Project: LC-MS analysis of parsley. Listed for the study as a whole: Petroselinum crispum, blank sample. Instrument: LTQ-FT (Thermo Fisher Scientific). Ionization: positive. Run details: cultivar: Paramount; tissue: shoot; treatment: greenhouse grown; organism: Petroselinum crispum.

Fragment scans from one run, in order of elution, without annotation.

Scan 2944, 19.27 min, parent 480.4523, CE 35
msms = [
    (182.0380, 9999),
    (164.9724, 1996),
    (147.0225, 342)
]

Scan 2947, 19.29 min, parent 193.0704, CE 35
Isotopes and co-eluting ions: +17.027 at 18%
msms = [
    (174.8588, 4016),
    (163.8268, 301),
    (156.9630, 9999),
    (139.0108, 609),
    (128.8486, 1044),
    (94.9736, 344)
]

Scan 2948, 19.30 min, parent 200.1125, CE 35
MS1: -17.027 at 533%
msms = [
    (191.1602, 409),
    (183.0556, 9999),
    (182.0239, 8153),
    (172.0333, 753),
    (164.1583, 1094),
    (158.9732, 2096),
    (154.1139, 1466),
    (148.0131, 564),
    (140.0100, 698),
    (130.0004, 543),
    (112.0170, 1260),
    (111.0935, 867),
    (102.0051, 496),
    (100.9388, 413),
    (96.1197, 490),
    (85.0471, 610),
    (84.0993, 801),
    (81.0468, 557)
]

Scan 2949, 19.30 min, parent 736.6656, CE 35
msms = [
    (717.6938, 9999),
    (574.1151, 5629),
    (277.2225, 7665)
]

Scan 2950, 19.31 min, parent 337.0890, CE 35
msms = [
    (321.2336, 1237),
    (319.3036, 9999),
    (316.8467, 1850),
    (309.2456, 6918),
    (301.1591, 6889),
    (292.7929, 1271),
    (291.2142, 8734),
    (280.2745, 1575),
    (276.9816, 2688),
    (272.2010, 1666),
    (249.2820, 1803),
    (246.8553, 5405),
    (225.0227, 1335),
    (217.1049, 1306),
    (208.0555, 3122),
    (175.1140, 7333),
    (173.0187, 3369),
    (130.1277, 1533)
]

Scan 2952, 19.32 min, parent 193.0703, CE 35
msms = [
    (174.8980, 2558),
    (156.9492, 6327),
    (146.9174, 9999),
    (138.9805, 363),
    (129.0565, 604)
]

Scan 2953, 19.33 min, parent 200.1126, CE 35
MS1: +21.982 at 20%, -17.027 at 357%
msms = [
    (183.0264, 9999),
    (181.9156, 6420),
    (171.9711, 1538),
    (170.1353, 823),
    (165.1058, 485),
    (163.9765, 1413),
    (159.0104, 2636),
    (154.0614, 2120),
    (152.0222, 452),
    (140.1028, 564),
    (135.9904, 438),
    (125.9765, 693),
    (121.9923, 558),
    (113.9755, 642),
    (111.9352, 531),
    (107.9782, 462),
    (96.9984, 755),
    (83.9693, 409)
]

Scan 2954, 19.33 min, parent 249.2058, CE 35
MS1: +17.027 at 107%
msms = [
    (231.9700, 312),
    (230.8978, 2197),
    (221.0919, 316),
    (193.1570, 420),
    (174.9333, 1077),
    (173.1605, 9999),
    (116.9137, 1415),
    (114.9404, 4348),
    (101.0799, 662)
]

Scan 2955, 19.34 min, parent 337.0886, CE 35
msms = [
    (319.1016, 9999),
    (302.0148, 2257),
    (301.1764, 5366),
    (294.9359, 796),
    (277.1271, 4487),
    (249.1733, 976),
    (246.9576, 1780),
    (238.0895, 904),
    (233.1760, 844),
    (225.0705, 1743),
    (208.1149, 786),
    (193.2364, 1007),
    (175.0663, 3518),
    (174.1843, 770),
    (168.1843, 3132),
    (146.9493, 1046),
    (138.9373, 759),
    (129.8525, 3022)
]

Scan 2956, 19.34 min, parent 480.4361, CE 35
msms = [
    (181.9816, 9999),
    (165.1129, 1333),
    (147.0569, 359)
]

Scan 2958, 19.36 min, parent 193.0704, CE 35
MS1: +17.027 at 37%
msms = [
    (174.8980, 2054),
    (164.8627, 537),
    (156.9660, 5102),
    (146.8767, 9999),
    (128.8994, 450)
]

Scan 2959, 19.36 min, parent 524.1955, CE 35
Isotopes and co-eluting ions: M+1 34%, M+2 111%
msms = [
    (507.9503, 301),
    (491.2657, 336),
    (464.1743, 372),
    (461.6804, 575),
    (428.1504, 1691),
    (409.3254, 842),
    (397.0842, 438),
    (387.1799, 316),
    (365.3406, 633),
    (363.8145, 337),
    (352.1167, 864),
    (350.0544, 1015),
    (349.0042, 447),
    (184.0031, 908),
    (183.0264, 1438),
    (182.1529, 9999),
    (164.9529, 1498)
]

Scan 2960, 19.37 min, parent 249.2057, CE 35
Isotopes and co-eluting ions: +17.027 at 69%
msms = [
    (230.9125, 2359),
    (202.9713, 559),
    (193.2272, 425),
    (174.8160, 589),
    (173.0542, 9999),
    (116.9279, 1409),
    (114.9052, 3203),
    (100.9260, 662)
]

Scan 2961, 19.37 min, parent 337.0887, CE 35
msms = [
    (320.1846, 870),
    (319.0197, 9999),
    (307.2618, 680),
    (302.1122, 514),
    (301.1078, 4711),
    (296.1087, 501),
    (291.0918, 3654),
    (278.1082, 521),
    (276.9796, 1225),
    (267.1223, 861),
    (246.9128, 612),
    (237.1122, 633),
    (232.0592, 537),
    (223.7870, 606),
    (202.8946, 475),
    (175.0856, 1031),
    (146.9918, 487),
    (130.0135, 1213)
]

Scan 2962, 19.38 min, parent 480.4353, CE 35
msms = [
    (182.0202, 9999),
    (165.0470, 1843),
    (147.0485, 589)
]

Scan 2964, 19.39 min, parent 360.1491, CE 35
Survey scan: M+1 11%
msms = [
    (342.7416, 6977),
    (324.7653, 9999),
    (324.0140, 873),
    (323.3958, 375),
    (306.8990, 525),
    (300.0148, 341),
    (288.9548, 633),
    (288.1514, 479),
    (258.9980, 648),
    (198.0947, 691),
    (180.0125, 643),
    (163.1631, 381),
    (126.9663, 705)
]

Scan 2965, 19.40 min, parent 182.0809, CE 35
msms = [
    (164.9706, 9999),
    (136.0156, 2474)
]

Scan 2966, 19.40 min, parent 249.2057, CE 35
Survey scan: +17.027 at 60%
msms = [
    (231.1132, 1908),
    (203.0497, 542),
    (193.0572, 419),
    (189.1024, 357),
    (175.1066, 796),
    (173.0307, 9999),
    (116.9623, 1131),
    (114.8693, 3257),
    (100.9431, 586)
]

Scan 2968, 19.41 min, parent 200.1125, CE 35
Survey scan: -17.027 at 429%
msms = [
    (191.0648, 809),
    (184.0737, 431),
    (183.0149, 9999),
    (181.9679, 6928),
    (172.0594, 2005),
    (164.1547, 604),
    (159.0392, 3820),
    (154.9350, 410),
    (153.8580, 1554),
    (152.0681, 529),
    (139.9889, 580),
    (125.9393, 956),
    (122.0383, 1241),
    (96.9768, 472),
    (96.1208, 558),
    (83.9109, 945),
    (82.9384, 420),
    (69.9921, 400)
]

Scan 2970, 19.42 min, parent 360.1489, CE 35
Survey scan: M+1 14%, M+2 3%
msms = [
    (342.9064, 8027),
    (342.2103, 3423),
    (324.9391, 9999),
    (324.2492, 2446),
    (314.1555, 431),
    (306.6773, 1354),
    (288.9410, 1496),
    (272.2300, 429),
    (198.0623, 886),
    (179.9895, 401),
    (162.9333, 430),
    (144.9099, 305),
    (126.9980, 335)
]

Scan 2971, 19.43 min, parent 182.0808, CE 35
msms = [
    (164.9515, 9999),
    (136.0199, 2450)
]

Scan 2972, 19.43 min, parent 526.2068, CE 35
msms = [
    (508.1540, 1129),
    (506.2316, 865),
    (482.0850, 543),
    (467.3283, 663),
    (428.2775, 1391),
    (413.9402, 590),
    (397.0932, 892),
    (365.1410, 491),
    (364.0098, 951),
    (350.0789, 1756),
    (347.2215, 567),
    (288.8076, 398),
    (278.9423, 689),
    (274.1372, 398),
    (184.2049, 2171),
    (182.9293, 1728),
    (181.9878, 9999),
    (165.1030, 1451)
]

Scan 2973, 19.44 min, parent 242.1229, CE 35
msms = [
    (225.0389, 1417),
    (223.9832, 9999),
    (214.0863, 680),
    (200.9221, 411),
    (198.1263, 317),
    (197.1400, 735),
    (195.9846, 2700),
    (188.9559, 672),
    (183.0830, 2790),
    (149.1225, 351),
    (128.0076, 536),
    (83.9627, 1019),
    (80.0479, 303)
]

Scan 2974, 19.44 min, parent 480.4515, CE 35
msms = [
    (182.0224, 9999),
    (164.9868, 1745),
    (147.1026, 301),
    (136.0465, 328)
]

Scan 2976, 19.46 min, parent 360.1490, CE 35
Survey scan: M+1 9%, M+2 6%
msms = [
    (342.8313, 9555),
    (342.0946, 1600),
    (325.0125, 9999),
    (306.8945, 951),
    (288.9891, 2064),
    (276.8706, 501),
    (258.2875, 309),
    (179.9256, 934),
    (162.9077, 554)
]

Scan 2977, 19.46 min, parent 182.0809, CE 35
msms = [
    (164.9864, 9999),
    (136.1129, 2425)
]

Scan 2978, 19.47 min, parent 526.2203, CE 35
msms = [
    (494.3502, 1117),
    (482.1534, 518),
    (466.5491, 713),
    (462.9997, 752),
    (437.0416, 651),
    (428.0587, 452),
    (397.2933, 1165),
    (396.0523, 1176),
    (392.2462, 517),
    (363.7795, 618),
    (360.2521, 485),
    (345.0223, 1866),
    (246.1649, 516),
    (184.1118, 1972),
    (183.1799, 3349),
    (182.0686, 9999),
    (166.0814, 561),
    (165.1109, 4174)
]

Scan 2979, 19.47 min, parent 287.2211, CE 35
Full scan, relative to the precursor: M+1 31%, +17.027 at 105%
msms = [
    (269.3046, 9486),
    (259.2092, 2090),
    (256.2427, 1203),
    (241.1445, 6010),
    (227.0888, 3156),
    (225.0670, 9999),
    (223.0318, 1509),
    (213.0772, 1268),
    (205.1110, 1166),
    (203.1053, 1181),
    (199.1927, 2231),
    (188.9911, 3051),
    (188.0694, 2724),
    (175.0692, 4362),
    (161.0487, 1937),
    (125.0103, 8144),
    (124.0611, 6684),
    (110.9213, 2279)
]

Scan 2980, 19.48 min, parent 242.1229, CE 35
msms = [
    (224.9943, 3083),
    (224.0383, 9999),
    (214.2739, 331),
    (207.0230, 641),
    (206.2395, 612),
    (205.0973, 313),
    (200.9201, 521),
    (197.1573, 785),
    (196.0921, 3796),
    (182.9404, 4309),
    (177.1312, 488),
    (158.0835, 354),
    (129.0207, 392),
    (83.8788, 953)
]

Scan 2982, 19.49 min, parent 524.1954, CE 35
msms = [
    (509.4269, 489),
    (482.0809, 622),
    (396.9862, 1328),
    (395.9146, 1089),
    (393.7337, 398),
    (389.9825, 474),
    (364.2333, 1492),
    (346.1539, 1416),
    (344.2007, 430),
    (336.9752, 908),
    (335.9390, 1267),
    (334.1122, 652),
    (274.1617, 463),
    (183.9784, 4211),
    (183.1491, 2546),
    (182.0312, 9999),
    (166.9226, 1305),
    (165.0950, 2394)
]

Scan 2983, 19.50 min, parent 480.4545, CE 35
msms = [
    (182.0256, 9999),
    (165.0543, 1771),
    (147.0806, 320)
]

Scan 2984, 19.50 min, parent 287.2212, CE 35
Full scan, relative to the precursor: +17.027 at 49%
msms = [
    (277.7188, 1129),
    (270.8920, 1042),
    (270.1334, 1238),
    (269.1222, 9999),
    (259.2322, 678),
    (246.3077, 1525),
    (241.0795, 1446),
    (227.1550, 1037),
    (224.9268, 4880),
    (222.9949, 901),
    (217.0693, 551),
    (206.1179, 2064),
    (199.0135, 1654),
    (174.9197, 1084),
    (164.9123, 495),
    (160.8177, 518),
    (125.0532, 5986),
    (124.0543, 5063)
]

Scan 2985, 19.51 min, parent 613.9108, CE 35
msms = [
    (597.3087, 9999),
    (594.9003, 2335),
    (539.2017, 3110),
    (437.9219, 2103),
    (432.0484, 3083),
    (372.0496, 1590),
    (333.3289, 3298),
    (270.0145, 2438)
]

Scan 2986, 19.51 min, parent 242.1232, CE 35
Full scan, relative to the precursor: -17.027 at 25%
msms = [
    (225.0056, 1009),
    (224.0230, 9999),
    (214.0223, 651),
    (206.8719, 1297),
    (200.9909, 1169),
    (198.0482, 439),
    (197.1153, 2071),
    (196.0162, 3330),
    (188.8869, 798),
    (183.0899, 4453),
    (180.0081, 356),
    (177.9939, 327),
    (135.1373, 599),
    (130.0112, 396),
    (127.9255, 627),
    (98.0345, 405),
    (97.1147, 351),
    (94.9737, 581)
]

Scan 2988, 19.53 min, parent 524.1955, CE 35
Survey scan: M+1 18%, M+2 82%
msms = [
    (361.9536, 321),
    (182.0691, 9999),
    (165.0718, 1794)
]

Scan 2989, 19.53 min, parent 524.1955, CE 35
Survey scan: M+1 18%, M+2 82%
msms = [
    (511.2385, 798),
    (506.2741, 499),
    (490.1287, 573),
    (482.2193, 795),
    (479.7117, 1008),
    (397.1079, 1199),
    (391.9695, 757),
    (364.0226, 1351),
    (352.1630, 1097),
    (349.9536, 500),
    (347.2168, 607),
    (337.3002, 662),
    (334.2848, 1699),
    (234.0205, 724),
    (184.2130, 1160),
    (183.0496, 2265),
    (182.0036, 9999),
    (164.8961, 1128)
]

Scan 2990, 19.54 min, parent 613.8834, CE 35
msms = [
    (595.5516, 9999),
    (525.3675, 8105),
    (515.8536, 5229),
    (484.8243, 5566),
    (479.2495, 9696),
    (437.8799, 6816),
    (431.8951, 8163),
    (405.3745, 7450),
    (402.2536, 3349),
    (355.1987, 4921),
    (306.9607, 6786)
]

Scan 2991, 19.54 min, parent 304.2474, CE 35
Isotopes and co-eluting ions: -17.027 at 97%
msms = [
    (295.1942, 421),
    (287.0874, 1128),
    (286.2581, 9999),
    (268.1352, 325),
    (262.9362, 967),
    (258.0338, 534),
    (130.0456, 403)
]

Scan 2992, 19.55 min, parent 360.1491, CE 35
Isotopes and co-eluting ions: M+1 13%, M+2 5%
msms = [
    (343.9572, 5888),
    (343.1406, 9999),
    (325.8759, 8744),
    (321.0458, 1247),
    (317.2525, 1680),
    (315.1506, 5009),
    (308.1743, 1565),
    (302.1547, 1540),
    (300.9032, 604),
    (299.1104, 1352),
    (290.1133, 1234),
    (285.0596, 2802),
    (271.0635, 759),
    (244.7390, 1064),
    (214.9677, 751),
    (175.2222, 603),
    (166.8618, 877),
    (120.8889, 1098)
]

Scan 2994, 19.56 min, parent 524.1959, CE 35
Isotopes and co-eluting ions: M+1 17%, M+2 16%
msms = [
    (181.9703, 9999),
    (165.0505, 1581)
]

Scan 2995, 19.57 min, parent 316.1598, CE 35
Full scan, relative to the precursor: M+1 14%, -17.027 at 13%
msms = [
    (298.8923, 9999),
    (298.1178, 1836),
    (275.0558, 1243),
    (269.9725, 988),
    (182.0829, 480),
    (136.9503, 2179),
    (100.9861, 338)
]

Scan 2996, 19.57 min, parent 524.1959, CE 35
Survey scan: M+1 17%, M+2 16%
msms = [
    (507.9203, 854),
    (491.1483, 475),
    (453.4512, 3174),
    (427.7462, 1045),
    (425.8786, 701),
    (384.0701, 896),
    (364.0798, 742),
    (351.1268, 1938),
    (350.1483, 967),
    (346.0082, 1404),
    (344.9492, 1188),
    (294.0593, 1616),
    (275.6968, 1191),
    (184.1038, 627),
    (183.0037, 3408),
    (181.9967, 9999),
    (167.8475, 627),
    (164.9890, 3039)
]

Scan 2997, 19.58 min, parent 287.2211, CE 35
msms = [
    (278.1237, 1274),
    (270.1882, 1948),
    (268.9201, 9999),
    (245.9274, 1697),
    (245.1411, 1354),
    (241.1200, 1172),
    (224.9712, 5883),
    (223.0788, 1203),
    (211.9537, 1315),
    (206.0591, 1304),
    (198.9207, 1531),
    (196.8305, 1226),
    (186.9485, 1609),
    (177.1176, 1036),
    (175.1997, 1175),
    (165.1485, 1344),
    (125.0921, 4753),
    (123.8650, 5522)
]

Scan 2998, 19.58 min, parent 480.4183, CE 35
msms = [
    (182.0833, 9999),
    (165.0314, 1861)
]

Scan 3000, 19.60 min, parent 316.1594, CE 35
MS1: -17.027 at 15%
msms = [
    (298.7251, 9999),
    (297.7758, 685),
    (275.0228, 995),
    (228.8787, 463),
    (182.1272, 609),
    (136.8392, 2308)
]

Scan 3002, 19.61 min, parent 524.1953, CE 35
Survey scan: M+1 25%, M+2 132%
msms = [
    (508.3414, 482),
    (427.9167, 1457),
    (396.9172, 837),
    (396.1166, 334),
    (391.8373, 792),
    (379.0229, 475),
    (365.2294, 1044),
    (363.1887, 1277),
    (346.1273, 1835),
    (342.7186, 1000),
    (333.8635, 370),
    (287.1033, 370),
    (235.0835, 403),
    (224.1031, 510),
    (183.9375, 2097),
    (182.8647, 3130),
    (181.9906, 9999),
    (164.9265, 442)
]

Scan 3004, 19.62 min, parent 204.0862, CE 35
msms = [
    (187.0307, 2910),
    (185.9795, 7919),
    (181.0129, 871),
    (168.0301, 9999),
    (163.0067, 2898),
    (162.2107, 1061),
    (157.9951, 710),
    (156.0763, 2563),
    (149.9009, 612),
    (145.0799, 5219),
    (144.1063, 1276),
    (138.0585, 2053),
    (126.0008, 4035),
    (114.0512, 5463),
    (96.8747, 401),
    (95.9545, 1964),
    (85.0192, 1114),
    (59.9588, 7543)
]

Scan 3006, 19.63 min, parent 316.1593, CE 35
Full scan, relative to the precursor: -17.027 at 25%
msms = [
    (298.9558, 9999),
    (298.2311, 4089),
    (297.3263, 1348),
    (274.8830, 1537),
    (182.0668, 481),
    (136.8996, 2466),
    (100.9989, 406)
]

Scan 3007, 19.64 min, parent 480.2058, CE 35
msms = [
    (181.9501, 9999),
    (164.9988, 1761),
    (146.9598, 351)
]

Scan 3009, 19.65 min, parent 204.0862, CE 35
msms = [
    (187.0365, 3344),
    (186.1168, 9169),
    (168.0638, 9999),
    (163.0160, 3200),
    (162.1799, 1770),
    (158.0637, 991),
    (156.0384, 3012),
    (150.0052, 1077),
    (144.9821, 7045),
    (144.0211, 1420),
    (137.9643, 2639),
    (127.0177, 882),
    (125.9339, 4990),
    (113.9267, 5703),
    (95.8586, 1243),
    (84.9570, 1220),
    (83.9272, 793),
    (59.9304, 7514)
]

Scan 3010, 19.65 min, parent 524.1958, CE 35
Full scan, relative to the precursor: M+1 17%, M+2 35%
msms = [
    (509.3689, 831),
    (484.3059, 482),
    (472.7400, 715),
    (438.1254, 2018),
    (428.2213, 1653),
    (427.3660, 1683),
    (396.9951, 2995),
    (396.3458, 483),
    (362.9299, 520),
    (357.3886, 591),
    (353.8290, 948),
    (352.2633, 1086),
    (347.3053, 443),
    (184.0146, 1963),
    (183.0624, 1308),
    (182.0523, 9999),
    (165.9352, 715),
    (165.1517, 1156)
]

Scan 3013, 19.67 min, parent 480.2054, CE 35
msms = [
    (181.9962, 9999),
    (164.9523, 1817),
    (147.0237, 306)
]

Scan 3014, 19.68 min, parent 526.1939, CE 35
msms = [
    (508.9423, 1700),
    (508.2334, 2702),
    (496.1501, 1806),
    (444.0900, 3625),
    (419.3967, 535),
    (392.2988, 619),
    (374.3974, 1815),
    (351.8357, 2549),
    (346.2470, 1863),
    (345.2885, 1625),
    (336.3850, 1616),
    (184.2270, 1041),
    (183.0277, 8568),
    (181.9431, 9999),
    (164.8951, 5419)
]

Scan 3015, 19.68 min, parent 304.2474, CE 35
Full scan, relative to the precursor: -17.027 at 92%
msms = [
    (287.0606, 3776),
    (286.1749, 9999),
    (263.0074, 669),
    (199.0796, 663)
]

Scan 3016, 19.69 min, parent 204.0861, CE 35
msms = [
    (187.0887, 2347),
    (186.0054, 9999),
    (183.1080, 582),
    (168.0283, 9945),
    (163.0134, 3286),
    (162.1429, 1059),
    (158.0157, 1183),
    (155.9729, 2964),
    (150.0574, 881),
    (145.0144, 5995),
    (144.0058, 1747),
    (138.0185, 2323),
    (127.0029, 779),
    (125.9127, 3972),
    (113.9849, 5737),
    (95.8859, 1677),
    (84.9319, 1356),
    (59.9630, 6913)
]

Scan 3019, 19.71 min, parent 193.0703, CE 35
msms = [
    (176.0469, 358),
    (174.9473, 3403),
    (162.8968, 341),
    (156.8753, 9999),
    (138.9121, 389),
    (129.0120, 995)
]

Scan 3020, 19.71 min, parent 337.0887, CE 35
msms = [
    (319.1042, 9999),
    (302.1091, 1359),
    (301.1593, 9813),
    (290.9218, 4816),
    (287.1713, 1755),
    (284.0941, 2103),
    (277.0731, 773),
    (273.2046, 1324),
    (269.3372, 604),
    (267.1962, 743),
    (255.7234, 1192),
    (246.9595, 1326),
    (235.2923, 1251),
    (229.0103, 882),
    (208.1255, 967),
    (206.0856, 665),
    (179.2233, 743),
    (129.9540, 784)
]

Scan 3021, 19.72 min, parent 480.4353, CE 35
msms = [
    (182.0331, 9999),
    (164.9301, 2076)
]

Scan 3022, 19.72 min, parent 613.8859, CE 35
msms = [
    (597.3284, 9999),
    (568.2549, 6064),
    (484.4141, 9701),
    (356.1490, 4494)
]

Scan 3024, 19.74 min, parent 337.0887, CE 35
msms = [
    (319.1593, 9999),
    (313.6686, 2820),
    (305.0184, 2822),
    (302.1946, 1589),
    (301.3054, 4812),
    (296.2589, 1993),
    (292.0136, 1958),
    (290.9084, 3027),
    (287.2166, 1734),
    (277.0128, 2790),
    (276.0291, 1208),
    (272.9767, 4240),
    (263.1555, 1964),
    (246.9457, 3769),
    (225.1560, 1361),
    (206.0311, 1743),
    (175.0473, 2414),
    (173.9390, 1540)
]
